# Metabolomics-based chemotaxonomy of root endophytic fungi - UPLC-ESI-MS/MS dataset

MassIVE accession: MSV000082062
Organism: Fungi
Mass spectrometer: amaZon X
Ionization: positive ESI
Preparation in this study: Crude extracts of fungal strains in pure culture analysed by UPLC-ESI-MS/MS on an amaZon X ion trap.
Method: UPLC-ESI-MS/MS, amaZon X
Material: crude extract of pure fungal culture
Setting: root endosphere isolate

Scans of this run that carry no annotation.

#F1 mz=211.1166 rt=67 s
Peak m/z: 133.1141, 163.1076, 167.0669, 191.0918, 191.9935, 192.9777, 193.9264
Abundance: 0.031, 0.045, 0.041, 0.259, 0.081, 1.000, 0.044

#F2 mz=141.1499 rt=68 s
Peak m/z: 100.4276
Abundance: 1.000

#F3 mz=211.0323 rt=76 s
Peak m/z: 107.0732, 123.0335, 133.0200, 140.9834, 145.0530, 147.0300, 163.0494, 163.1762, 167.0827, 168.1155, 169.0395, 172.9783, 175.0702, 177.0455, 181.0891, 191.0905, 193.0097, 194.0548, 196.9904
Abundance: 0.036, 0.282, 0.095, 0.055, 0.038, 0.041, 0.091, 0.030, 0.417, 0.051, 0.069, 0.052, 0.103, 0.061, 0.061, 0.332, 1.000, 0.031, 0.052

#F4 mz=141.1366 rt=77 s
Peak m/z: 131.7367
Abundance: 1.000

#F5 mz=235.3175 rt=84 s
Peak m/z: 117.0949, 119.1218, 129.1321, 131.0718, 133.1656, 135.0782, 138.9653, 142.0905, 144.1056, 147.0855, 149.0836, 151.0864, 157.1320, 158.0745, 159.1095, 161.1346, 163.0902, 165.0237, 173.1062, 174.0863, 175.1274, 176.0684, 179.0456, 185.0420, 188.0265, 189.0663, 191.1097, 193.1421, 199.0916, 202.0534, 203.0414, 204.0349, 205.1581, 207.1240, 216.0134, 217.1443
Abundance: 0.089, 0.161, 0.041, 0.314, 0.147, 0.087, 0.117, 0.046, 0.096, 0.295, 0.105, 0.160, 0.404, 0.064, 1.000, 0.145, 0.058, 0.116, 0.088, 0.056, 0.717, 0.402, 0.114, 0.478, 0.053, 0.993, 0.878, 0.284, 0.040, 0.079, 0.659, 0.140, 0.059, 0.251, 0.121, 0.337

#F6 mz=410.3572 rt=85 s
Peak m/z: 134.1203, 162.0793, 163.1050, 190.0359, 191.0824, 283.1567, 284.1595, 288.3506, 289.0568, 324.1088, 390.2459, 391.1169, 392.0524
Abundance: 0.087, 0.314, 0.056, 0.707, 0.066, 1.000, 0.174, 0.050, 0.293, 0.070, 0.032, 0.106, 0.030

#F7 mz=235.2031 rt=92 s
Peak m/z: 105.1241, 117.1126, 119.1287, 131.0720, 133.1472, 135.0478, 139.0355, 142.0723, 144.1169, 145.0152, 147.0743, 151.0627, 152.0412, 153.0665, 157.0876, 158.0397, 159.1354, 161.0974, 165.0858, 167.0231, 173.1517, 175.0912, 176.0752, 179.1261, 185.0688, 187.1271, 189.1098, 191.0896, 192.0990, 193.0827, 203.0738, 204.0136, 205.0517, 207.0493, 215.9607, 217.1538
Abundance: 0.063, 0.086, 0.181, 0.165, 0.123, 0.070, 0.192, 0.092, 0.168, 0.098, 0.449, 0.230, 0.059, 0.050, 0.395, 0.042, 1.000, 0.158, 0.123, 0.074, 0.105, 0.759, 0.315, 0.056, 0.704, 0.077, 0.964, 0.723, 0.055, 0.244, 0.624, 0.052, 0.042, 0.327, 0.066, 0.334

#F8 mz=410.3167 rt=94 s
Peak m/z: 134.1037, 162.0726, 163.1200, 190.0668, 191.1122, 283.1623, 284.1372, 288.1870, 289.0959, 289.9725, 324.1622, 383.0735, 391.1355, 392.0523, 393.0631
Abundance: 0.088, 0.323, 0.046, 0.614, 0.062, 1.000, 0.184, 0.040, 0.199, 0.053, 0.084, 0.033, 0.064, 0.051, 0.039

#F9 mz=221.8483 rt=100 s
Peak m/z: 111.0777, 128.1159, 137.0894, 143.0219, 147.0995, 156.9593, 161.0220, 161.8033, 177.0573, 179.0327, 181.0047, 192.1037, 193.0750, 194.0145, 194.9087, 201.8968, 203.1155, 204.1481
Abundance: 0.291, 0.066, 0.181, 0.128, 0.270, 0.092, 0.123, 0.102, 0.303, 0.384, 0.111, 0.205, 0.346, 0.268, 0.129, 0.138, 1.000, 0.126

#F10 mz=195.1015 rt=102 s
Peak m/z: 115.1465, 122.9823, 144.9588, 146.9900, 149.1030, 161.1194, 165.0889, 170.8657, 175.0371, 178.0531
Abundance: 0.133, 0.547, 0.091, 0.122, 0.144, 0.130, 0.180, 0.138, 1.000, 0.354

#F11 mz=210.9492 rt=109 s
Peak m/z: 117.0221, 123.0414, 135.1079, 136.9541, 139.0761, 145.0410, 146.9059, 149.0353, 151.0033, 161.0502, 163.0858, 167.1522, 169.1467, 173.0824, 173.9595, 176.9512, 181.1646, 191.0436, 191.8107, 192.0308, 193.0465
Abundance: 0.044, 0.055, 0.236, 0.084, 0.042, 0.102, 0.057, 0.047, 0.080, 0.052, 0.040, 0.093, 0.039, 0.734, 0.045, 0.034, 0.079, 1.000, 0.072, 0.110, 0.213

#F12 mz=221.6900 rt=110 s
Peak m/z: 109.1079, 111.1080, 127.9905, 147.0702, 163.1853, 165.0174, 167.0834, 172.1780, 174.0835, 175.0635, 177.8353, 186.9287, 190.9592, 193.1803, 196.9905, 199.9281, 202.0415, 202.8028, 203.1436, 203.8837, 204.9497, 205.0702, 205.8657, 219.0846, 219.9283
Abundance: 0.268, 0.803, 0.204, 0.220, 0.773, 0.233, 0.122, 0.313, 0.080, 0.224, 0.650, 0.350, 0.156, 0.186, 0.089, 0.244, 0.097, 0.088, 1.000, 0.098, 0.336, 0.082, 0.176, 0.177, 0.105

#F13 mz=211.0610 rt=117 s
Peak m/z: 109.0836, 118.8657, 123.1107, 125.0036, 129.1192, 133.0415, 135.0442, 137.0530, 138.0844, 138.8655, 140.9476, 149.0544, 151.1848, 153.0707, 159.0486, 161.0980, 163.1062, 165.0172, 167.0823, 171.1470, 172.9654, 175.0815, 177.0872, 181.1432, 181.9285, 182.9588, 191.0872, 191.9340, 193.0695, 206.1470, 208.8648
Abundance: 0.044, 0.147, 0.144, 0.129, 0.044, 0.106, 0.172, 0.053, 0.111, 0.084, 0.061, 0.173, 0.216, 0.035, 0.068, 0.180, 0.170, 0.220, 0.303, 0.047, 0.100, 0.258, 0.129, 0.186, 0.046, 0.036, 1.000, 0.145, 0.516, 0.131, 0.049

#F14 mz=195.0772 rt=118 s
Peak m/z: 123.0089, 133.0335, 145.0519, 147.1461, 149.1154, 151.0329, 160.8964, 164.9853, 166.0520, 170.9574, 175.0228, 175.9278, 177.0445
Abundance: 0.335, 0.479, 0.099, 0.239, 0.113, 0.163, 0.182, 1.000, 0.123, 0.592, 0.629, 0.159, 0.269

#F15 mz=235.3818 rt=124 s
Peak m/z: 105.1058, 117.0933, 129.0277, 131.0963, 133.0962, 139.0630, 144.1156, 145.1248, 147.1063, 149.0994, 151.0296, 155.0845, 157.1079, 158.0631, 159.1222, 161.2049, 162.1614, 162.9790, 165.0515, 173.0919, 175.1018, 176.0905, 177.0598, 179.0815, 185.0490, 187.1638, 189.1115, 189.9417, 191.0892, 193.1690, 203.0684, 205.0175, 207.0947, 215.0334, 217.1106, 219.9832
Abundance: 0.038, 0.107, 0.054, 0.359, 0.174, 0.104, 0.086, 0.058, 0.404, 0.091, 0.208, 0.052, 0.395, 0.046, 1.000, 0.140, 0.034, 0.034, 0.110, 0.169, 0.778, 0.311, 0.039, 0.174, 0.510, 0.033, 0.667, 0.150, 0.772, 0.281, 0.824, 0.034, 0.338, 0.085, 0.271, 0.038

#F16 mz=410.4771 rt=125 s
Peak m/z: 134.0911, 162.0905, 190.0585, 191.0473, 283.1550, 284.1754, 289.1066, 290.0452, 381.1980, 382.0451, 390.3055, 391.1368, 393.2056, 394.0550
Abundance: 0.060, 0.332, 0.561, 0.066, 1.000, 0.176, 0.171, 0.044, 0.045, 0.102, 0.036, 0.095, 0.034, 0.086

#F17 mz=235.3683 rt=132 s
Peak m/z: 105.1045, 117.1109, 119.1500, 131.0274, 133.1168, 135.0238, 137.1364, 139.0700, 142.0475, 143.0967, 144.1193, 147.0839, 149.0760, 151.0556, 157.1243, 159.0894, 161.1207, 163.1284, 173.1145, 174.0922, 175.0791, 176.1080, 177.1114, 179.1212, 185.0658, 189.1191, 191.1415, 193.0914, 201.1231, 202.0254, 203.1010, 205.1285, 207.0712, 215.1343, 216.0419, 217.0558
Abundance: 0.062, 0.126, 0.062, 0.278, 0.120, 0.075, 0.115, 0.082, 0.056, 0.045, 0.113, 0.407, 0.053, 0.119, 0.412, 1.000, 0.144, 0.079, 0.070, 0.069, 0.861, 0.353, 0.061, 0.126, 0.348, 0.754, 0.811, 0.159, 0.044, 0.057, 0.643, 0.049, 0.349, 0.058, 0.056, 0.210

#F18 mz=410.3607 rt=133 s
Peak m/z: 134.0916, 162.0676, 163.1039, 190.0586, 191.1344, 283.1334, 284.0997, 288.0439, 289.0227, 363.1366, 386.9171, 391.1100, 392.1626, 393.2006, 394.1962
Abundance: 0.124, 0.380, 0.062, 0.624, 0.067, 1.000, 0.182, 0.033, 0.195, 0.035, 0.034, 0.171, 0.036, 0.060, 0.031

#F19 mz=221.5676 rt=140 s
Peak m/z: 111.1043, 119.0527, 121.0815, 123.0213, 138.8965, 143.0528, 160.9278, 161.1222, 173.1155, 175.0217, 176.9886, 178.9948, 185.0216, 191.0383, 192.9781, 201.0660, 201.7738, 201.9954, 202.2512, 203.0511, 203.8615, 219.7946
Abundance: 0.613, 0.084, 0.221, 0.086, 0.131, 0.057, 0.070, 0.058, 0.075, 0.147, 0.071, 0.288, 0.122, 0.206, 0.553, 0.074, 0.202, 0.158, 0.517, 1.000, 0.081, 0.095

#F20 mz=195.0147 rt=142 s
Peak m/z: 117.0842, 125.9554, 134.9895, 137.0826, 147.9908, 151.1035, 152.0527, 165.1556, 166.1155, 170.8346, 175.1183, 175.8981, 184.8961, 189.8034, 190.0056
Abundance: 0.344, 0.079, 0.070, 0.087, 0.098, 0.463, 0.251, 0.043, 0.261, 0.094, 1.000, 0.676, 0.191, 0.391, 0.043

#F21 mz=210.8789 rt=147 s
Peak m/z: 107.0793, 121.0847, 123.0897, 133.0299, 134.9896, 139.0273, 139.1832, 140.9283, 145.1325, 147.0956, 148.9078, 161.0586, 163.1301, 169.1155, 173.0528, 174.1118, 175.1076, 181.1130, 183.1469, 189.0524, 191.1037, 191.9822, 194.0639, 208.9907
Abundance: 0.070, 0.070, 0.108, 0.049, 0.061, 0.084, 0.044, 0.042, 0.219, 0.109, 0.042, 0.113, 0.162, 0.034, 0.321, 0.151, 0.050, 0.144, 0.061, 0.031, 1.000, 0.075, 0.051, 0.043

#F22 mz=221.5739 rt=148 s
Peak m/z: 109.1469, 111.0290, 121.0224, 123.0210, 136.8654, 143.8654, 146.0529, 149.1468, 160.9906, 163.1275, 164.9854, 165.1956, 167.0844, 175.0532, 177.1210, 181.0558, 190.9963, 193.0851, 201.9620, 202.1360, 202.9500, 203.2180, 203.8652, 205.0210, 212.0531
Abundance: 0.225, 0.535, 0.134, 0.117, 0.084, 0.246, 0.248, 0.222, 0.164, 0.525, 0.339, 0.068, 0.112, 0.426, 0.356, 0.238, 0.237, 0.793, 0.446, 0.096, 0.143, 1.000, 0.284, 0.100, 0.201

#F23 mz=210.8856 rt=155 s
Peak m/z: 117.1152, 121.0890, 123.0398, 127.0867, 139.1032, 140.8817, 145.1022, 149.0343, 160.9940, 163.0884, 165.0218, 167.0493, 173.0850, 174.0507, 175.0960, 191.1002, 192.0007, 193.0904, 193.8675, 209.1334
Abundance: 0.046, 0.084, 0.034, 0.036, 0.039, 0.041, 0.135, 0.122, 0.104, 0.395, 0.032, 0.126, 0.531, 0.125, 0.061, 1.000, 0.107, 0.065, 0.066, 0.053

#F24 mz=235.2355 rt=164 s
Peak m/z: 105.0761, 117.1093, 119.1243, 131.0734, 133.0600, 135.1449, 139.0329, 144.0405, 145.0522, 147.1214, 149.0989, 151.1192, 157.0686, 159.1272, 161.1505, 163.0985, 164.9988, 172.0678, 173.1054, 174.0836, 175.1015, 176.1287, 177.1031, 179.0472, 183.1133, 185.0816, 189.0916, 191.1061, 193.0603, 201.0239, 203.0237, 207.0784, 215.0511, 217.0784, 220.0104, 232.9689
Abundance: 0.044, 0.038, 0.111, 0.214, 0.054, 0.059, 0.095, 0.081, 0.068, 0.358, 0.079, 0.090, 0.371, 1.000, 0.149, 0.074, 0.062, 0.039, 0.099, 0.054, 0.576, 0.354, 0.038, 0.101, 0.030, 0.458, 0.726, 0.901, 0.255, 0.039, 0.424, 0.332, 0.117, 0.377, 0.033, 0.031

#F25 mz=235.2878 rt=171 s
Peak m/z: 105.1126, 117.0864, 119.0844, 129.0628, 131.1188, 133.1138, 135.1271, 139.0003, 142.0343, 144.1185, 145.1011, 147.1078, 149.0848, 151.0670, 152.1368, 157.1238, 159.1011, 161.0572, 163.0583, 165.0728, 167.1244, 173.0783, 174.1108, 175.1058, 176.0870, 179.1021, 185.0888, 187.0592, 188.0332, 189.0910, 191.1148, 193.1127, 203.0404, 207.1279, 215.0601, 217.1350
Abundance: 0.069, 0.082, 0.151, 0.092, 0.259, 0.121, 0.151, 0.131, 0.070, 0.116, 0.076, 0.329, 0.057, 0.162, 0.054, 0.404, 1.000, 0.270, 0.051, 0.148, 0.064, 0.070, 0.065, 0.497, 0.329, 0.115, 0.508, 0.049, 0.075, 0.748, 0.713, 0.157, 0.802, 0.282, 0.075, 0.290

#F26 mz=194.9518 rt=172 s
Peak m/z: 105.0530, 117.0830, 118.0538, 135.0219, 137.1349, 146.9592, 151.0849, 151.9581, 153.0217, 154.9353, 162.0843, 164.8468, 165.1029, 166.1448, 175.0792, 175.9077, 176.9447
Abundance: 0.234, 0.110, 0.117, 0.124, 0.813, 0.266, 0.498, 0.115, 0.120, 0.094, 0.247, 0.482, 1.000, 0.476, 0.757, 0.256, 0.139

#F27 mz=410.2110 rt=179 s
Peak m/z: 134.0846, 162.0524, 190.0610, 191.1039, 283.1442, 284.1816, 287.1509, 289.0474, 290.1021, 379.2216, 382.0184, 383.0219, 384.1428, 390.1631, 391.1870, 392.1092, 393.1953
Abundance: 0.107, 0.309, 0.632, 0.076, 1.000, 0.214, 0.041, 0.189, 0.031, 0.037, 0.055, 0.031, 0.036, 0.045, 0.118, 0.036, 0.051

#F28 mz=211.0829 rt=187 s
Peak m/z: 121.1007, 133.0754, 135.0523, 145.0696, 149.0885, 151.0222, 153.1073, 163.1340, 173.0781, 174.0943, 181.1008, 191.0752, 192.0582, 193.0505, 193.2405
Abundance: 0.031, 0.057, 0.117, 0.078, 0.081, 0.042, 0.036, 0.061, 1.000, 0.123, 0.169, 0.775, 0.188, 0.094, 0.047

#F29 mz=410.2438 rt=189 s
Peak m/z: 134.0832, 162.0892, 163.0810, 190.0483, 191.0288, 283.1391, 284.1556, 289.0844, 364.0695, 382.0254, 382.9822, 390.1497, 391.1016, 392.0961, 392.9935
Abundance: 0.055, 0.262, 0.031, 0.625, 0.100, 1.000, 0.140, 0.242, 0.035, 0.199, 0.158, 0.058, 0.093, 0.030, 0.033

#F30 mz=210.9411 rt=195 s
Peak m/z: 121.1044, 133.0880, 135.0565, 145.1067, 149.0171, 163.1023, 173.0739, 174.1162, 191.0590, 192.0744
Abundance: 0.044, 0.045, 0.042, 0.107, 0.096, 0.048, 1.000, 0.099, 0.551, 0.116
